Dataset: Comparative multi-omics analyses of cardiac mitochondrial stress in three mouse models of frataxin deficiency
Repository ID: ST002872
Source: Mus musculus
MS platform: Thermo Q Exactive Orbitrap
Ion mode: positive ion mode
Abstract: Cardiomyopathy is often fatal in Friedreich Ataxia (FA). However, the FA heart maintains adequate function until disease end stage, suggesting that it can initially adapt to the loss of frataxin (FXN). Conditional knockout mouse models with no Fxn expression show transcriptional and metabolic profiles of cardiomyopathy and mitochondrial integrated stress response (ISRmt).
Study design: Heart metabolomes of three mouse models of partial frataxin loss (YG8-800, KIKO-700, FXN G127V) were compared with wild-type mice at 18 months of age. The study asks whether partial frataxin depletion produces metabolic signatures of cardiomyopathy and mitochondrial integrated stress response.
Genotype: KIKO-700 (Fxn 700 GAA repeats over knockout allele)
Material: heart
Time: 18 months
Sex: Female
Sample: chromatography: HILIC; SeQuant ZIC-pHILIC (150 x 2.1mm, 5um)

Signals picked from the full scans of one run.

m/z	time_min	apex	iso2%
284.069	6.45	5.0e4	-
166.123	6.45	4.5e4	-
159.043	6.45	4.4e4	-
396.009	6.45	4.1e4	-
149.023	6.45	3.9e4	-
218.045	6.45	3.8e4	-
127.123	6.45	2.8e4	-
195.099	6.47	2.5e5	-
235.014	6.47	9.8e4	-
181.039	6.47	7.3e4	-
121.040	6.47	6.2e4	-
102.034	6.47	4.6e4	-
200.046	6.47	4.1e4	-
121.072	6.47	3.9e4	-
122.554	6.47	3.5e4	-
199.108	6.47	3.1e4	-
190.123	6.47	2.7e4	-
102.066	6.49	2.8e5	-
186.054	6.49	7.8e4	-
139.098	6.49	7.8e4	-
153.102	6.49	3.6e4	-
191.082	6.49	3.2e4	-
246.087	6.49	3.1e4	-
199.144	6.49	3.0e4	-
193.144	6.49	2.7e4	-
225.083	6.51	3.8e5	-
298.022	6.51	7.7e4	-
279.015	6.51	7.6e4	-
210.149	6.51	6.2e4	-
185.057	6.51	4.7e4	-
183.073	6.51	4.3e4	-
111.537	6.51	4.1e4	-
119.060	6.51	3.6e4	-
157.109	6.51	3.6e4	-
320.042	6.51	3.3e4	-
83.058	6.51	3.3e4	-
74.096	6.53	2.7e5	-
219.040	6.53	2.3e5	-
182.081	6.53	1.8e5	-
181.039	6.53	8.5e4	-
